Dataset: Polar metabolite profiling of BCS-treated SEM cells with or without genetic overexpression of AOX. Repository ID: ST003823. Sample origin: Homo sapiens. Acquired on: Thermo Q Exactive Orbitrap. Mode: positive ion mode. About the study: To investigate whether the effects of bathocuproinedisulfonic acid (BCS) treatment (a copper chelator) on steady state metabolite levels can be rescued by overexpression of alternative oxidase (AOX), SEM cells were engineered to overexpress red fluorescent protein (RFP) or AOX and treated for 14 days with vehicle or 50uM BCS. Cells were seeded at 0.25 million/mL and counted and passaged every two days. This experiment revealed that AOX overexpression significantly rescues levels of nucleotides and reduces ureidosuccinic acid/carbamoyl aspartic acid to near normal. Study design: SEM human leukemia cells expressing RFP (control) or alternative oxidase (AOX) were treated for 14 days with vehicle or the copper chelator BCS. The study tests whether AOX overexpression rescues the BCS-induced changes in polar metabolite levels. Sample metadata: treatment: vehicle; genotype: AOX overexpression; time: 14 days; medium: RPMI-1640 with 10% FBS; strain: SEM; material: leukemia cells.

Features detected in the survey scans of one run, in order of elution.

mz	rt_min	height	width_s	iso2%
456.810	18.45	9.1e4	8	-
136.062	18.45	8.3e4	111	-
252.996	18.45	6.7e4	107	-
562.773	18.45	6.7e4	6	-
624.745	18.45	6.7e4	6	-
144.932	18.45	5.5e4	17	-
374.825	18.45	5.2e4	9	-
624.770	18.45	4.8e4	6	-
252.188	18.45	4.2e4	95	-
538.163	18.45	3.2e4	95	-
372.827	18.47	4.3e5	9	-
412.820	18.47	3.1e5	8	-
350.846	18.47	1.7e5	9	-
434.828	18.47	1.3e5	9	-
308.855	18.47	1.0e5	9	-
534.760	18.47	9.1e4	6	-
496.829	18.47	8.0e4	6	-
518.811	18.47	6.5e4	6	-
188.128	18.47	4.0e4	97	-
160.133	18.47	3.8e4	97	-
700.681	18.47	3.3e4	6	-
388.802	18.50	2.6e5	9	-
428.794	18.50	2.1e5	9	-
494.766	18.50	1.7e5	8	-
328.864	18.50	9.7e4	11	-
472.784	18.50	7.5e4	8	-
616.700	18.50	7.5e4	6	-
240.886	18.50	6.4e4	9	-
160.893	18.50	5.7e4	9	-
196.938	18.50	4.1e4	12	-
284.875	18.50	3.8e4	9	-
198.149	18.50	3.4e4	95	-
200.128	18.50	3.4e4	97	-
202.892	18.52	1.6e5	11	-
366.819	18.52	1.6e5	11	-
510.740	18.52	1.6e5	8	-
444.768	18.52	1.5e5	9	-
80.954	18.52	1.4e5	15	-
324.828	18.52	9.7e4	12	-
117.091	18.52	9.1e4	110	-
450.803	18.52	8.6e4	9	-
488.759	18.52	7.5e4	8	-
151.111	18.52	7.2e4	111	-
211.096	18.52	7.2e4	106	-
244.883	18.52	7.2e4	12	-
390.800	18.52	6.0e4	8	-
253.179	18.52	5.9e4	106	-
512.738	18.52	5.4e4	6	-
428.819	18.52	5.2e4	8	-
512.803	18.52	5.1e4	8	-
243.980	18.52	4.1e4	23	-
128.070	18.52	4.0e4	95	-
648.651	18.52	3.7e4	22	-
368.818	18.52	3.7e4	8	-
127.111	18.52	3.6e4	97	-
114.055	18.52	3.6e4	97	-
201.112	18.52	3.2e4	11	-
404.775	18.55	1.9e5	11	-
526.714	18.55	1.4e5	9	-
528.778	18.55	8.6e4	9	-
444.794	18.55	7.8e4	14	-
466.776	18.55	7.8e4	11	-
406.773	18.55	6.4e4	9	-
185.117	18.55	5.7e4	95	-
156.945	18.55	5.0e4	23	-
550.760	18.55	5.0e4	6	-
590.776	18.55	4.2e4	11	-
612.754	18.55	4.2e4	8	-
588.713	18.55	3.6e4	6	-
528.713	18.55	3.5e4	6	-
446.766	18.55	3.3e4	8	-
338.804	18.57	4.2e5	12	-
382.794	18.57	1.8e5	14	-
173.081	18.57	1.5e5	111	-
460.743	18.57	1.0e5	11	-
504.733	18.57	9.2e4	9	-
344.838	18.57	8.4e4	11	-
429.237	18.57	6.9e4	28	-
164.897	18.57	6.0e4	15	-
139.112	18.57	5.9e4	106	-
604.688	18.57	5.3e4	8	-
176.865	18.57	5.0e4	17	-
628.729	18.57	4.9e4	8	-
223.063	18.57	4.9e4	98	-
666.686	18.57	4.7e4	11	-
462.741	18.57	4.1e4	8	-
71.085	18.57	3.8e4	98	-
310.221	18.57	3.3e4	92	-
284.837	18.60	2.6e5	12	-
260.857	18.60	2.2e5	15	-
420.749	18.60	1.8e5	25	-
340.802	18.60	1.4e5	9	-
544.752	18.60	9.0e4	14	-
160.894	18.60	8.6e4	14	-
542.689	18.60	8.5e4	11	-
482.750	18.60	8.2e4	15	-
384.792	18.60	6.1e4	12	-
422.748	18.60	5.9e4	14	-
606.751	18.60	5.3e4	17	-
766.638	18.60	4.9e4	6	-
211.169	18.60	4.6e4	104	-
174.992	18.60	3.8e4	32	-
544.686	18.60	3.8e4	8	-
115.050	18.60	3.7e4	90	-
294.226	18.60	3.7e4	98	-
153.127	18.60	3.4e4	101	-
247.226	18.60	3.4e4	97	-
238.891	18.60	3.4e4	23	-
218.865	18.62	1.5e5	19	-
520.707	18.62	7.9e4	22	-
160.896	18.62	7.1e4	20	-
582.705	18.62	6.1e4	28	-
434.332	18.62	6.1e4	104	-
262.855	18.62	4.4e4	17	-
302.808	18.62	4.0e4	15	-
362.810	18.62	3.8e4	20	-
322.856	18.62	3.7e4	12	-
832.234	18.62	3.3e4	95	-
354.778	18.65	3.4e5	22	-
398.767	18.65	1.9e5	23	-
180.871	18.65	1.6e5	20	-
360.812	18.65	1.2e5	19	-
460.768	18.65	1.1e5	19	-
138.919	18.65	1.0e5	22	-
558.660	18.65	8.4e4	23	-
498.725	18.65	8.2e4	22	-
476.716	18.65	7.8e4	19	-
536.681	18.65	7.2e4	20	-
644.704	18.65	6.6e4	26	-
782.612	18.65	6.1e4	22	-
562.721	18.65	4.5e4	23	-
478.714	18.65	4.4e4	26	-
205.191	18.65	4.3e4	103	-
462.766	18.65	4.2e4	19	-
744.659	18.65	4.1e4	23	-
560.658	18.65	3.9e4	23	-
318.782	18.65	3.8e4	19	-
620.658	18.65	3.8e4	28	-
126.128	18.65	3.5e4	83	-
522.705	18.65	3.3e4	17	-
232.841	18.68	3.8e5	17	-
276.830	18.68	3.3e5	15	-
316.784	18.68	2.5e5	17	-
376.786	18.68	2.1e5	17	-
370.751	18.68	1.9e5	15	-
234.839	18.68	1.1e5	15	-
560.722	18.68	1.0e5	22	-
476.742	18.68	1.0e5	15	-
660.678	18.68	8.4e4	17	-
400.765	18.68	7.7e4	22	-
598.679	18.68	7.1e4	23	-
378.783	18.68	6.9e4	20	-
172.919	18.68	6.6e4	26	-
254.864	18.68	5.3e4	25	-
662.677	18.68	4.7e4	15	-
136.075	18.68	4.6e4	101	-
636.632	18.68	4.4e4	16	-
578.695	18.68	4.2e4	16	-
882.568	18.68	4.0e4	17	-
500.722	18.68	4.0e4	23	-
576.632	18.68	3.8e4	19	-
800.586	18.68	3.7e4	16	-
198.898	18.68	3.6e4	20	-
156.138	18.68	3.5e4	98	-
508.664	18.68	3.2e4	11	-
94.926	18.68	3.2e4	15	-
436.723	18.70	1.4e5	23	-
356.776	18.70	9.9e4	25	-
278.828	18.70	8.8e4	17	-
176.869	18.70	8.8e4	14	-
638.695	18.70	6.8e4	15	-
492.690	18.70	6.6e4	15	-
494.689	18.70	3.8e4	17	-
250.843	18.70	3.8e4	23	-
454.695	18.70	3.5e4	14	-
84.044	18.70	3.2e4	98	-
250.050	18.73	1.8e5	37	-
414.742	18.73	1.4e5	17	-
372.750	18.73	9.3e4	15	-
622.721	18.73	8.0e4	23	-
452.697	18.73	7.5e4	14	-
438.721	18.73	6.4e4	17	-
178.879	18.73	6.2e4	20	-
574.634	18.73	5.7e4	19	-
698.631	18.73	5.7e4	17	69
676.648	18.73	5.7e4	17	-
760.628	18.73	5.6e4	14	-
338.830	18.73	5.5e4	15	-
798.587	18.73	4.7e4	17	-
678.647	18.73	4.4e4	9	-
736.588	18.73	4.0e4	19	-
233.078	18.73	3.7e4	19	-
174.112	18.73	3.7e4	98	-
457.270	18.73	3.4e4	31	-
197.117	18.73	3.2e4	81	-
714.605	18.73	3.2e4	8	-
576.697	18.75	8.0e4	17	-
416.739	18.75	6.7e4	15	-
478.740	18.75	4.6e4	17	-
614.650	18.75	4.3e4	11	-
277.094	18.75	3.4e4	33	-
514.698	18.78	5.4e4	17	-
682.656	18.78	5.3e4	23	-
611.178	18.78	4.1e4	100	-
538.679	18.78	3.6e4	19	-
194.877	18.78	3.4e4	28	-
116.070	18.80	4.2e4	104	-
187.096	18.80	4.0e4	98	-
221.138	18.80	4.0e4	103	-
97.076	18.83	4.0e4	100	-
266.865	18.86	4.9e5	6	-
184.920	18.86	2.6e5	8	-
322.830	18.86	2.3e5	22	-
146.925	18.86	2.3e5	6	-
235.169	18.91	4.7e4	106	-
280.161	18.94	7.2e4	111	-
209.153	18.94	3.5e4	100	-
448.348	18.94	3.5e4	98	-
191.127	18.99	8.4e4	109	-
138.091	18.99	4.3e4	104	-
526.715	19.01	3.6e4	16	-
510.740	19.07	3.5e4	11	-
234.869	19.07	3.5e4	20	-
388.802	19.09	7.8e4	14	-
268.863	19.09	3.8e4	14	-
306.857	19.12	1.4e5	16	-
372.828	19.12	7.5e4	16	-
412.820	19.12	5.1e4	16	-
428.794	19.12	4.2e4	14	-
494.766	19.12	3.7e4	11	-
114.066	19.12	3.3e4	97	-
139.075	19.14	5.1e4	104	-
350.846	19.14	3.2e4	13	-
184.920	19.17	1.4e5	22	-
218.895	19.17	4.8e4	38	-
202.917	19.17	4.7e4	22	-
334.872	19.17	3.2e4	23	-
250.891	19.20	2.2e5	19	-
290.883	19.20	1.5e5	17	-
356.854	19.20	6.8e4	17	-
396.846	19.20	4.2e4	22	-
195.138	19.20	3.6e4	101	-
414.004	19.20	3.4e4	95	-
326.252	19.20	3.3e4	81	-
312.899	19.22	4.7e4	53	-
162.076	19.22	3.3e4	95	-
169.086	19.25	5.9e4	103	-
180.964	19.25	3.3e4	52	-
295.210	19.27	4.5e4	104	-
340.880	19.30	5.7e4	25	-
168.946	19.33	1.3e5	52	-
274.910	19.33	1.2e5	39	-
140.971	19.33	6.3e4	55	-
175.090	19.35	5.3e4	104	-
199.096	19.35	3.8e4	98	-
436.340	19.35	3.3e4	77	-
170.117	19.38	4.0e4	100	-
109.101	19.43	3.7e4	95	-
234.917	19.46	2.0e5	41	-
304.247	19.46	1.1e5	113	-
155.070	19.46	6.2e4	104	-
226.936	19.46	4.7e4	50	-
177.112	19.46	4.5e4	103	-
363.170	19.48	7.6e4	104	-
275.164	19.48	3.4e4	56	-
207.159	19.51	5.1e4	101	-
136.950	19.51	4.2e4	48	-
82.013	19.51	4.0e4	64	-
240.142	19.51	3.6e4	92	-
287.221	19.53	5.9e4	109	-
143.106	19.56	5.2e4	101	-
362.896	19.56	4.3e4	50	-
390.876	19.59	5.1e4	53	-
438.838	19.59	4.6e4	50	-
144.065	19.59	3.7e4	101	-
250.987	19.61	4.9e4	98	-
422.863	19.61	3.6e4	42	-
218.948	19.64	7.3e4	52	-
141.091	19.64	7.1e4	107	-
159.065	19.64	3.9e4	98	-
143.039	19.66	2.0e5	73	-
162.929	19.66	3.9e4	48	-
237.169	19.69	8.1e4	101	-
212.149	19.69	3.5e4	94	-
185.153	19.72	4.0e4	98	-
213.098	19.74	1.1e5	100	-
244.190	19.74	9.3e4	106	-
168.123	19.74	7.6e4	106	-
174.001	19.74	4.9e4	45	-
137.096	19.74	4.5e4	100	-
125.107	19.74	4.4e4	104	-
172.116	19.74	4.3e4	98	-
378.871	19.74	4.2e4	56	-
239.138	19.77	2.1e5	97	-
180.044	19.77	5.9e4	67	-
241.154	19.77	4.9e4	100	-
179.128	19.77	4.3e4	98	-
537.165	19.77	4.3e4	101	-
202.921	19.80	7.7e4	50	-
164.067	19.82	1.4e5	67	-
181.122	19.82	5.1e4	101	-
138.055	19.82	4.6e4	101	-
378.898	19.82	3.8e4	44	-
125.038	19.82	3.2e4	31	-
374.901	19.85	1.5e5	41	-
198.001	19.85	8.9e4	48	-
214.090	19.85	7.4e4	106	-
179.990	19.85	3.6e4	50	-
139.018	19.87	1.0e5	70	-
315.969	19.87	4.7e4	44	-
102.013	19.87	3.9e4	67	-
161.050	19.90	1.1e5	69	-
190.107	19.90	5.9e4	106	-
124.039	19.90	5.0e4	106	-
187.132	19.90	3.7e4	94	-
393.945	19.90	3.2e4	36	-
171.112	19.93	3.8e5	110	-
296.925	19.93	1.2e5	48	-
97.991	19.93	9.2e4	69	-
188.175	19.93	6.1e4	22	-
182.165	19.93	6.1e4	103	-
159.149	19.93	5.5e4	107	-
123.117	19.93	5.0e4	106	-
194.084	19.93	4.7e4	98	-
157.122	19.93	4.3e4	95	-
90.055	19.93	3.9e4	100	-
156.102	19.93	3.2e4	92	-
226.180	19.95	1.3e5	101	-
186.944	19.95	7.8e4	48	-
157.133	19.95	7.5e4	111	-
234.076	19.95	6.7e4	50	-
120.023	19.95	6.2e4	67	-
221.016	19.95	4.2e4	47	-
212.212	19.95	4.2e4	101	-
284.196	19.95	3.5e4	59	-
152.070	19.95	3.4e4	100	-
194.117	19.98	1.2e5	113	-
273.960	19.98	7.2e4	42	-
452.879	19.98	4.1e4	38	-
1000.782	28.13	4.0e4	4	-
